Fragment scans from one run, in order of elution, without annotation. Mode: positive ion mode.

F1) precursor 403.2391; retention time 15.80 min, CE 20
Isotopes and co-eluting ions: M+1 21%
peak_mz: 44.931 116.035 184.072 185.088 187.205 190.202 190.812 194.773 211.121 226.191 248.020 275.849 281.052 315.037 322.132 322.156 324.154 403.241
relative abundance: 0.04 0.04 0.51 0.06 0.04 0.04 0.04 0.04 0.19 0.04 0.04 0.04 0.04 0.04 0.07 0.11 0.15 1.00

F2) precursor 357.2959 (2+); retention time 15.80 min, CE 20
peak_mz: 56.048 57.069 58.065 58.993 59.030 60.081 69.067 88.021 107.083 121.773 124.997 151.649 184.071 186.074 266.269 279.229 283.278 359.209
relative abundance: 0.18 0.17 0.14 0.05 0.23 0.20 0.28 0.29 0.16 0.10 0.24 0.05 1.00 0.14 0.15 0.19 0.18 0.28

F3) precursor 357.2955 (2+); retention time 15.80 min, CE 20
peak_mz: 55.018 57.069 60.079 67.053 70.889 85.514 114.930 121.100 166.061 184.074 188.994 236.238 262.246 264.266 265.268 267.119 322.341 359.214
relative abundance: 1.00 0.17 0.97 0.48 0.12 0.12 0.12 0.77 0.53 0.48 0.29 0.42 0.52 0.77 0.27 0.45 0.57 0.82

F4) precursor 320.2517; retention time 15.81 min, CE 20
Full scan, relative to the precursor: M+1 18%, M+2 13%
peak_mz: 61.038 131.093 146.134 148.025 171.083 175.835 184.888 213.065 289.184 302.264 320.254
relative abundance: 0.56 0.52 0.10 0.34 0.10 0.10 0.28 0.10 0.10 0.10 1.00

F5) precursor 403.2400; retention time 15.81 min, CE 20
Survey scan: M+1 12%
peak_mz: 56.057 98.112 101.136 117.066 123.042 166.061 184.070 195.918 218.950 247.073 280.020 325.153 335.369 392.233 400.849 403.239
relative abundance: 1.00 0.10 0.10 0.10 0.46 0.57 0.44 0.34 0.44 0.52 0.31 0.51 0.11 0.54 0.10 0.92

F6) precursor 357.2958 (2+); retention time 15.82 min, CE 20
peak_mz: 40.693 43.060 45.032 59.989 98.984 124.997 184.070 184.504 236.231 257.222 264.265 265.272 298.970 302.147 359.213 359.264 430.299 430.324
relative abundance: 0.03 0.18 0.09 0.17 0.18 0.23 1.00 0.10 0.11 0.11 0.30 0.15 0.08 0.13 0.10 0.10 0.19 0.04

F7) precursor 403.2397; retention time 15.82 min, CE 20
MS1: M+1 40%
peak_mz: 55.069 68.054 125.005 143.990 184.886 185.055 215.174 265.267 283.259 284.265 322.136 324.149 336.408 358.363 374.183 374.241 391.210 403.241
relative abundance: 0.22 0.04 0.23 0.12 0.14 0.16 0.21 0.10 0.09 0.11 0.08 0.14 0.08 0.05 0.12 0.14 0.13 1.00

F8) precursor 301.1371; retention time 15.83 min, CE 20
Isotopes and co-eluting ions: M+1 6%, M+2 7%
peak_mz: 179.203 210.868 215.997 228.822 242.222 243.870 244.143 264.258
relative abundance: 0.31 0.31 0.31 0.31 1.00 0.59 0.45 0.31

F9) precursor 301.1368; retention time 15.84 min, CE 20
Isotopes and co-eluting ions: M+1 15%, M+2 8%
peak_mz: 45.065 57.069 134.139 153.112 185.044 189.015 227.191 298.717 301.135
relative abundance: 0.17 0.96 0.17 0.17 0.17 0.89 0.67 0.17 1.00

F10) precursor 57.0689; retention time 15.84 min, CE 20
peak_mz: 52.124
relative abundance: 1.00

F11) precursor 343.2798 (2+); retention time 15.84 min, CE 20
peak_mz: 41.039 43.053 45.033 55.053 56.053 57.069 67.056 71.075 124.997 166.060 184.072 185.074 259.198 264.264 265.272 266.273 315.121 502.497
relative abundance: 0.09 0.57 0.10 0.13 0.12 0.26 0.16 0.08 0.13 0.08 1.00 0.17 0.09 0.46 0.09 0.16 0.10 0.03

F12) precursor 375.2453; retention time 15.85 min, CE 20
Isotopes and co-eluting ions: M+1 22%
peak_mz: 84.965 135.000 171.960 184.073 191.138 238.198 276.261 316.814 322.177 336.106 375.246
relative abundance: 0.02 0.09 0.02 0.06 0.08 0.02 0.03 0.02 0.02 0.02 1.00

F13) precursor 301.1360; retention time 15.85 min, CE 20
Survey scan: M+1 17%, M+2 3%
peak_mz: 45.032 81.059 82.949 121.035 126.104 127.013 185.181 231.078 232.848 249.982 301.138
relative abundance: 0.27 0.09 0.09 0.09 0.09 0.09 0.09 0.26 0.09 0.23 1.00

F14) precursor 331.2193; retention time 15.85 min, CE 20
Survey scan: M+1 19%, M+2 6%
peak_mz: 62.990 174.088 183.106 250.009 250.143 268.944 292.782 307.181 313.004 331.219
relative abundance: 0.29 0.24 0.05 0.05 0.05 0.05 0.05 0.05 0.05 1.00

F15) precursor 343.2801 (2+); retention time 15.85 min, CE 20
peak_mz: 43.055 44.058 45.034 57.069 60.080 82.064 86.095 96.079 98.982 124.998 153.003 184.070 185.075 236.231 241.856 256.261 264.265 265.269
relative abundance: 0.33 0.11 0.12 0.24 0.27 0.12 0.20 0.19 0.14 0.33 0.13 1.00 0.21 0.11 0.15 0.12 0.89 0.27

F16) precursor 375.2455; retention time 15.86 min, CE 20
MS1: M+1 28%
peak_mz: 123.979 148.909 170.939 206.125 241.165 246.263 262.900 264.933 296.321 312.293 326.880 343.875 352.315 369.343 375.245
relative abundance: 0.05 0.02 0.02 0.02 0.02 0.02 0.06 0.02 0.02 0.07 0.02 0.09 0.02 0.05 1.00

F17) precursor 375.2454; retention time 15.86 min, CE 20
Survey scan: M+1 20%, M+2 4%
peak_mz: 42.997 139.133 162.866 172.785 191.196 192.865 206.881 226.951 233.184 249.107 250.113 259.876 297.130 335.847 339.659 350.014 357.911 375.246
relative abundance: 0.01 0.01 0.01 0.01 0.01 0.01 0.01 0.02 0.01 0.07 0.04 0.01 0.04 0.01 0.01 0.01 0.01 1.00

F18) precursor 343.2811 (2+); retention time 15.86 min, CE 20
peak_mz: 43.054 44.013 45.033 46.994 51.022 53.041 55.056 57.069 58.063 65.036 67.041 86.094 125.000 184.069 184.091 185.079 264.266 265.268
relative abundance: 0.57 0.20 0.21 0.23 0.19 0.23 0.17 0.36 0.25 0.23 0.19 0.36 0.28 1.00 0.25 0.17 0.87 0.29

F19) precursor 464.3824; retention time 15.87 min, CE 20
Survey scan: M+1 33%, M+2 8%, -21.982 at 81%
peak_mz: 95.992 127.036 131.901 161.825 183.781 184.074 196.007 215.083 224.978 235.103 265.785 272.201 317.312 344.187 352.814 371.160 405.087 464.382
relative abundance: 0.03 0.21 0.03 0.03 0.03 0.22 0.03 0.12 0.03 0.14 0.12 0.03 0.03 0.16 0.03 0.14 0.14 1.00

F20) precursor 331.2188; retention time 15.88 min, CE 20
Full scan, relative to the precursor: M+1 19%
peak_mz: 51.984 106.017 179.915 217.975 227.171 229.046 290.270 304.273 316.121 325.336 331.221
relative abundance: 0.11 0.32 0.11 0.11 0.11 0.11 0.11 0.11 0.11 0.11 1.00

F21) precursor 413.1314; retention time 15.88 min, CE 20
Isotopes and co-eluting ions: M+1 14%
peak_mz: 44.958 70.981 122.972 142.936 182.059 184.073 185.076 197.129 202.997 210.932 215.947 216.037 262.248 271.152 271.745 278.289 336.679 394.396
relative abundance: 0.06 0.06 0.17 1.00 0.06 0.45 0.21 0.29 0.22 0.06 0.06 0.32 0.20 0.25 0.06 0.15 0.32 0.10

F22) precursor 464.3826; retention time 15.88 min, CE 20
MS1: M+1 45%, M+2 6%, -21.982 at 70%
peak_mz: 76.898 146.118 158.802 166.898 184.073 199.094 199.186 217.938 222.964 264.267 282.149 299.022 301.213 317.066 359.773 403.077 405.087 464.383
relative abundance: 0.01 0.01 0.01 0.01 0.08 0.07 0.01 0.01 0.04 0.04 0.01 0.03 0.01 0.02 0.01 0.06 0.03 1.00

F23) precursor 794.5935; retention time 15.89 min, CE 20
peak_mz: 40.962 67.054 104.131 124.996 125.093 146.979 184.071 542.485 623.489 626.517 627.500 725.544 726.548 747.044 770.927 782.546 784.577 794.591
relative abundance: 0.13 0.13 0.12 0.23 0.14 0.42 1.00 0.18 0.18 0.11 0.12 0.26 0.12 0.11 0.13 0.15 0.11 0.12

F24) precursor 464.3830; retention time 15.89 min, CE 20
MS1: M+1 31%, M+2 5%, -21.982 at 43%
peak_mz: 46.066 53.909 107.094 145.856 178.984 180.895 184.069 224.116 233.180 237.222 237.907 287.278 320.946 340.807 367.315 385.288 387.077 464.383
relative abundance: 0.17 0.02 0.08 0.02 0.08 0.13 0.07 0.02 0.02 0.06 0.02 0.02 0.02 0.02 0.02 0.08 0.11 1.00

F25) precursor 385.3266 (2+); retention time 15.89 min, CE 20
peak_mz: 54.743 61.039 63.009 67.578 71.085 85.100 91.051 135.115 184.070 184.092 185.075 240.226 250.248 263.252 264.264 387.250 387.369 447.325
relative abundance: 0.12 0.49 0.12 0.12 0.72 0.82 0.66 0.65 0.77 0.69 0.99 0.51 0.65 0.35 1.00 0.32 0.15 0.28

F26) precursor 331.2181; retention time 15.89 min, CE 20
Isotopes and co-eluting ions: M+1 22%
peak_mz: 92.075 116.984 129.984 133.065 250.064 262.895 283.143 291.174 331.222
relative abundance: 0.09 0.43 0.19 0.22 0.09 0.09 0.09 0.14 1.00

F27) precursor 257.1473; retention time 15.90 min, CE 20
peak_mz: 41.038 57.895 69.893 99.032 128.950 191.003 230.251 236.875 239.150 251.837
relative abundance: 0.80 0.17 0.17 0.17 0.17 0.17 0.61 1.00 0.17 0.17

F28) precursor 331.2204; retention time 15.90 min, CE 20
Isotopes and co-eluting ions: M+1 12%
peak_mz: 77.938 181.927 189.090 193.958 254.230 297.773
relative abundance: 0.20 0.20 1.00 0.20 0.39 0.20

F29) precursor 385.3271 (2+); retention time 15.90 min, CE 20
peak_mz: 41.720 51.572 60.080 69.072 71.085 74.198 86.095 124.998 177.165 184.070 236.235 264.265 265.270 346.213 347.258 368.381 372.959 391.271
relative abundance: 0.09 0.09 0.09 0.44 0.38 0.09 0.43 0.39 0.45 0.85 0.29 1.00 0.28 0.13 0.63 0.24 0.38 0.33

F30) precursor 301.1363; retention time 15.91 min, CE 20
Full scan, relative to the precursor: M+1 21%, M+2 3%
peak_mz: 79.112 170.114 192.125 204.089 206.206 276.146 282.746 295.099 301.138
relative abundance: 0.08 0.08 0.08 0.09 0.08 0.08 0.08 0.08 1.00

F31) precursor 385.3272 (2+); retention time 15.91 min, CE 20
peak_mz: 43.556 56.935 57.069 71.084 71.094 91.054 96.078 109.100 125.000 184.071 184.096 262.253 264.261 264.296 327.213 340.359 387.245 448.329
relative abundance: 0.08 0.05 0.55 0.24 0.15 0.27 0.33 0.19 0.28 1.00 0.22 0.23 0.22 0.12 0.18 0.15 0.06 0.23

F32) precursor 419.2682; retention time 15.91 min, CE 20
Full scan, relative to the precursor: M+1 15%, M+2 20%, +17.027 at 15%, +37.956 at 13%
peak_mz: 75.922 130.940 132.009 170.011 173.058 184.079 184.984 189.003 283.201 314.876 318.955 335.181 380.276 417.445 419.271
relative abundance: 0.02 0.06 0.02 0.02 0.02 0.08 0.10 0.09 0.02 0.02 0.06 0.05 0.02 0.02 1.00

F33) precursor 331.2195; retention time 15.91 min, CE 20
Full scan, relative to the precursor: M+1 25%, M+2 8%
peak_mz: 43.017 121.011 135.031 179.051 191.091 254.317 313.121
relative abundance: 0.90 0.61 0.84 1.00 0.39 0.18 0.57

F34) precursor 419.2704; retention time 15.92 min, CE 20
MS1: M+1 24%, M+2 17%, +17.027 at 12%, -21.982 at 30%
peak_mz: 40.960 106.008 110.971 149.021 171.202 177.088 177.990 190.940 216.916 217.965 267.066 284.000 293.131 334.164 341.298 354.255 400.225 419.271
relative abundance: 0.07 0.02 0.12 0.06 0.02 0.09 0.08 0.02 0.10 0.02 0.07 0.03 0.05 0.08 0.08 0.09 0.02 1.00

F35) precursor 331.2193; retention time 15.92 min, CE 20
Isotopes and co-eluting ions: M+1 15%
peak_mz: 273.167 314.273 315.189 331.218
relative abundance: 0.56 0.76 0.60 1.00

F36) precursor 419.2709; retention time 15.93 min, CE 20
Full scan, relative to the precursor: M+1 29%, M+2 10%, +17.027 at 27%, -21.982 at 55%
peak_mz: 41.038 69.030 102.978 131.908 155.008 155.065 176.992 178.883 184.070 184.888 196.180 237.055 237.105 272.829 284.068 326.403 399.024 419.271
relative abundance: 0.13 0.09 0.02 0.02 0.06 0.09 0.12 0.02 0.07 0.05 0.03 0.09 0.03 0.02 0.07 0.07 0.10 1.00

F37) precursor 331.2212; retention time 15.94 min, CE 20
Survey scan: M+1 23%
peak_mz: 41.909 44.013 57.072 210.996 289.208 306.917 313.269 331.220
relative abundance: 0.10 0.49 0.39 0.10 0.42 0.10 0.22 1.00

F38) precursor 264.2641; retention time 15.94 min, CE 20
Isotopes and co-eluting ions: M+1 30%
peak_mz: 73.027 90.958 138.940 146.811 205.030 248.099
relative abundance: 1.00 0.27 0.27 0.27 0.27 0.27

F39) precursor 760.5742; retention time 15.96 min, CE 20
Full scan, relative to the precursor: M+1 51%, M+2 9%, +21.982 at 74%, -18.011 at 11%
peak_mz: 124.998 184.071 185.074 186.075 758.557 760.575
relative abundance: 0.04 1.00 0.05 0.02 0.14 0.26

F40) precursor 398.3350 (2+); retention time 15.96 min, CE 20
peak_mz: 43.053 45.023 45.033 45.040 46.064 55.053 57.070 60.082 73.027 89.058 120.088 124.998 133.082 183.099 184.070 185.074 262.251 265.269
relative abundance: 0.53 0.19 0.61 0.18 0.27 0.41 0.31 0.14 0.16 0.48 0.23 0.61 0.12 0.17 1.00 0.17 0.21 0.32

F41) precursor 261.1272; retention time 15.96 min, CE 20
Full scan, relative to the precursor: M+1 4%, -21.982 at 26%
peak_mz: 47.002 61.888 81.890 130.915 131.084 158.206 167.138 175.072 204.859 236.218 238.873 240.060 261.127
relative abundance: 0.15 0.15 0.15 0.15 0.58 0.15 0.15 0.36 0.15 0.15 0.15 0.15 1.00

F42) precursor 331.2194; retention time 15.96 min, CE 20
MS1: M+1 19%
peak_mz: 131.989 135.002 145.963 151.862 159.832 179.203 229.834 331.221
relative abundance: 0.12 0.49 0.12 0.52 0.12 0.12 0.12 1.00

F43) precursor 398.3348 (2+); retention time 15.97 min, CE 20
peak_mz: 41.038 42.041 44.050 45.033 55.055 58.063 60.043 119.085 125.001 181.927 184.071 185.074 216.920 262.249 263.250 264.264 357.143 401.334
relative abundance: 0.09 0.09 0.07 0.25 0.11 0.13 0.08 0.08 0.12 0.07 1.00 0.08 0.12 0.32 0.07 0.39 0.08 0.07

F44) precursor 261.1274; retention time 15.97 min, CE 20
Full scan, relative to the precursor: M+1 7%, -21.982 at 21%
peak_mz: 43.017 78.903 129.917 178.081 206.850 230.096 248.079 261.127
relative abundance: 0.34 0.06 0.06 0.23 0.06 0.06 0.06 1.00

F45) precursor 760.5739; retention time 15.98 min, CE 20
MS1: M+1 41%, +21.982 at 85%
peak_mz: 124.998 184.071 185.073 186.073 758.560 760.574
relative abundance: 0.04 1.00 0.10 0.02 0.08 0.27

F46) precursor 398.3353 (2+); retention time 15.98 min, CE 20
peak_mz: 45.033 53.038 57.069 67.053 69.068 71.085 89.057 165.088 184.070 184.887 226.215 229.104 231.067 262.248 264.264 297.278 341.203 401.217
relative abundance: 0.74 0.29 0.28 0.22 0.15 0.20 0.16 0.14 1.00 0.13 0.13 0.12 0.17 0.33 0.95 0.17 0.24 0.16

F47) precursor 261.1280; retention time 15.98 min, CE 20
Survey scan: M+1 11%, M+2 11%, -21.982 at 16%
peak_mz: 102.970 104.062 166.915 225.058 261.125
relative abundance: 0.09 0.34 0.09 0.09 1.00

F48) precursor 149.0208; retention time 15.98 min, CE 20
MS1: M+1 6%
peak_mz: 40.576 44.601 65.037 68.709 77.062 78.903 84.644 84.760 97.735 105.400 129.543
relative abundance: 0.17 0.17 1.00 0.17 0.17 0.17 0.17 0.19 0.17 0.17 0.17

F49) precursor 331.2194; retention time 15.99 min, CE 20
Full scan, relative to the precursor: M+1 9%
peak_mz: 80.032 85.991 134.941 149.113 178.232 196.232 216.811 248.154 253.192 259.070 259.268 261.251 262.144 286.906 295.064 297.279 299.206 331.218
relative abundance: 0.10 0.10 0.10 0.10 0.10 0.10 0.10 0.10 0.38 0.38 0.10 0.12 0.23 0.10 0.10 0.10 0.10 1.00

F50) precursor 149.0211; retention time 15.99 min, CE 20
peak_mz: 40.024 99.948 113.091 121.027
relative abundance: 1.00 0.22 0.22 0.98

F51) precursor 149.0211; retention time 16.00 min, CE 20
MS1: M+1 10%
peak_mz: 50.016 50.923 56.016 84.105 101.855
relative abundance: 1.00 0.26 0.26 0.26 0.26

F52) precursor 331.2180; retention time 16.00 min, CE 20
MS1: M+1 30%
peak_mz: 57.069 91.056 95.084 138.170 157.042 158.025 184.861 222.927 247.149 249.165 257.243 261.749 275.123 291.179 301.822 331.214
relative abundance: 0.40 0.41 0.38 0.08 0.08 0.08 0.27 0.08 0.08 0.08 0.42 0.08 0.41 0.19 0.08 1.00

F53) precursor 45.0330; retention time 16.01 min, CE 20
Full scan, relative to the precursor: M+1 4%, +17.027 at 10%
peak_mz: 41.350
relative abundance: 1.00

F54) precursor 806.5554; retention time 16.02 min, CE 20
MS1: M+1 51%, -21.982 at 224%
peak_mz: 55.052 86.095 98.984 123.115 146.980 184.070 601.511 603.524 604.523 621.477 623.494 625.510 626.508 626.575 745.465 749.502 804.538 806.553
relative abundance: 0.13 0.14 0.08 0.08 1.00 0.89 0.08 0.10 0.11 0.16 0.41 0.12 0.12 0.14 0.08 0.13 0.18 0.67

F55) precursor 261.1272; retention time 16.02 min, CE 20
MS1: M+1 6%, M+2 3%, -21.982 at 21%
peak_mz: 40.042 177.143 220.978 226.979 261.127
relative abundance: 0.11 0.11 0.11 0.11 1.00

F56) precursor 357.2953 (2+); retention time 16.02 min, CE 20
peak_mz: 43.054 46.036 46.770 57.068 59.535 70.714 72.082 79.298 124.997 177.163 183.135 184.071 192.032 194.192 237.282 255.250 264.263 359.216
relative abundance: 0.43 0.40 0.09 0.39 0.09 0.09 0.46 0.09 0.32 0.37 0.32 0.99 0.50 0.23 0.33 0.39 1.00 0.23

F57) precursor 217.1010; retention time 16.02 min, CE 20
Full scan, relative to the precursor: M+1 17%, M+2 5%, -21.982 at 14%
peak_mz: 56.943 119.985 143.140 188.069 194.071 196.170
relative abundance: 0.78 0.18 0.18 1.00 0.18 0.18

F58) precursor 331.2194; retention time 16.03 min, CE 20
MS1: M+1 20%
peak_mz: 52.083 119.046 164.181 197.836 242.925 264.265 266.963 297.187 331.218
relative abundance: 0.11 0.33 0.11 0.11 0.11 0.40 0.11 0.11 1.00

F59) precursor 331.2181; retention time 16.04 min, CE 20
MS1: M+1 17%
peak_mz: 56.057 57.069 90.088 98.034 104.936 112.130 132.832 137.036 164.068
relative abundance: 1.00 0.60 0.12 0.12 0.12 0.12 0.12 0.12 0.12

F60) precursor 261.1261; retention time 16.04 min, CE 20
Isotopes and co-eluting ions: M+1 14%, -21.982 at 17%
peak_mz: 45.024 45.034 72.047 95.898 97.897 99.885 128.984 137.022 146.088 244.233 261.128
relative abundance: 0.05 0.40 0.05 0.05 0.05 0.05 0.28 0.05 0.05 0.05 1.00

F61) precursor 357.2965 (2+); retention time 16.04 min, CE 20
peak_mz: 43.053 45.053 46.064 57.068 60.079 71.085 71.533 124.998 163.013 184.072 236.233 264.259 265.131 265.270 267.995 279.187 290.903 359.218
relative abundance: 0.35 0.40 0.68 0.43 0.26 0.29 0.07 0.66 0.27 1.00 0.32 0.40 0.39 0.13 0.27 0.21 0.10 0.13

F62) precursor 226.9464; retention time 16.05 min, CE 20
peak_mz: 41.493 43.261 45.032 52.399 52.930 53.939 57.069 64.051 66.738 87.761 92.297 130.459 130.681 136.391 148.725 171.165 175.246 184.988
relative abundance: 0.15 0.15 1.00 0.15 0.15 0.63 0.92 0.15 0.15 0.15 0.15 0.15 0.15 0.15 0.15 0.15 0.15 0.15

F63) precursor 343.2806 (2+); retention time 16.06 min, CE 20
peak_mz: 41.040 45.032 57.069 58.073 60.081 67.052 71.072 72.074 81.067 95.081 98.983 123.115 124.997 184.071 185.078 215.173 257.260 264.265
relative abundance: 0.22 0.29 0.22 0.25 0.25 0.15 0.18 0.16 0.16 0.22 0.21 0.18 0.40 1.00 0.14 0.17 0.14 0.49

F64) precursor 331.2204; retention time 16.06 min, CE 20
peak_mz: 166.075 217.159 230.008 253.150 331.217
relative abundance: 0.39 0.27 0.08 0.08 1.00

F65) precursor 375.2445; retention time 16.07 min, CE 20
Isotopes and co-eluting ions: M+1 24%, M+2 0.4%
peak_mz: 57.890 67.054 159.934 185.095 186.960 204.796 219.262 285.895 305.921 332.142 344.298 375.247
relative abundance: 0.02 0.02 0.02 0.08 0.02 0.02 0.02 0.02 0.02 0.11 0.02 1.00

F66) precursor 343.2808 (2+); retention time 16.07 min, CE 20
peak_mz: 42.034 45.033 53.000 53.042 55.054 57.069 59.030 60.079 67.054 83.085 98.981 113.551 124.998 184.072 264.267 265.271 266.270 345.235
relative abundance: 0.18 0.34 0.21 0.21 0.54 0.14 0.12 0.16 0.16 0.23 0.34 0.27 0.29 0.97 1.00 0.31 0.13 0.15

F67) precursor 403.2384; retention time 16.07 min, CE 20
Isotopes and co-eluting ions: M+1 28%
peak_mz: 41.039 67.052 121.071 184.068 184.886 197.059 213.044 215.091 236.032 262.248 264.266 283.262 287.137 324.155 325.150 386.307 388.212 403.238
relative abundance: 0.21 0.12 0.13 0.20 0.16 0.23 0.15 0.26 0.11 0.18 0.12 0.16 0.28 0.19 0.10 0.16 0.11 1.00

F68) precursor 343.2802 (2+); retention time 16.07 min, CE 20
peak_mz: 41.040 43.054 53.037 57.070 59.030 69.069 71.085 75.024 85.099 96.081 98.984 121.100 124.999 167.430 184.071 236.233 256.259 264.266
relative abundance: 0.11 0.33 0.12 0.24 0.09 0.13 0.11 0.12 0.14 0.10 0.13 0.12 0.21 0.04 1.00 0.06 0.24 0.59

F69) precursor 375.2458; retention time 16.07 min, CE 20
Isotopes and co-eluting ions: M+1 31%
peak_mz: 40.968 59.990 69.073 117.906 123.113 171.149 172.034 191.892 262.171 359.681 375.246
relative abundance: 0.01 0.06 0.06 0.01 0.05 0.01 0.05 0.01 0.03 0.01 1.00

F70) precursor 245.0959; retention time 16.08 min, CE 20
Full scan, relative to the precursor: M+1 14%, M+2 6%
peak_mz: 40.025 43.053 58.069 67.950 95.084 130.893 144.085
relative abundance: 0.51 1.00 0.35 0.08 0.12 0.08 0.08

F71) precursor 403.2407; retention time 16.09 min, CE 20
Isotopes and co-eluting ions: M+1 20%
peak_mz: 93.081 97.098 129.076 134.931 136.829 183.010 183.975 184.070 247.149 260.921 263.155 264.271 265.322 273.884 281.284 283.257 353.079 403.241
relative abundance: 0.05 0.34 0.05 0.29 0.05 0.05 0.11 0.57 0.05 0.05 0.24 0.21 0.05 0.05 0.05 0.21 0.12 1.00

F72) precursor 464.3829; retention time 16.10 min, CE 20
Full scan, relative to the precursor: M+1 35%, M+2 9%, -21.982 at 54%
peak_mz: 79.889 88.895 140.994 223.107 246.986 292.083 316.367 318.300 351.833 377.186 387.080 415.865 441.080 454.788 464.383
relative abundance: 0.01 0.01 0.03 0.01 0.01 0.01 0.01 0.01 0.04 0.02 0.06 0.01 0.01 0.01 1.00

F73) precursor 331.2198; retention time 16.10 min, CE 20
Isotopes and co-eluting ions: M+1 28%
peak_mz: 71.084 146.103 154.109 231.823 235.776 240.270 302.117 314.081 331.220
relative abundance: 0.19 0.26 0.05 0.05 0.05 0.23 0.05 0.22 1.00

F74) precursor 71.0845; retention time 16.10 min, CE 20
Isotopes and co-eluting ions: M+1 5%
peak_mz: 46.487 56.511 68.837
relative abundance: 1.00 1.00 1.00

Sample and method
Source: Homo sapiens
MS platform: Bruker TIMS tof MS
Study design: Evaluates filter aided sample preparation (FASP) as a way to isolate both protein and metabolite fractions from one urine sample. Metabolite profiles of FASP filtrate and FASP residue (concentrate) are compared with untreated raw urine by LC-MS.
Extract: FASP filtrate
Material: urine
Sample: factor: Metabolite peak Area; sample source: Urine; chromatography: Reversed phase; Bruker Intensity Solo 1.8 C18-2 (2.1 × 100 mm 1.8 μm 90 Å)
Title: Evaluation of FASP protocol for a mass spectrometry based multiomics analysis of urine sample
Accession: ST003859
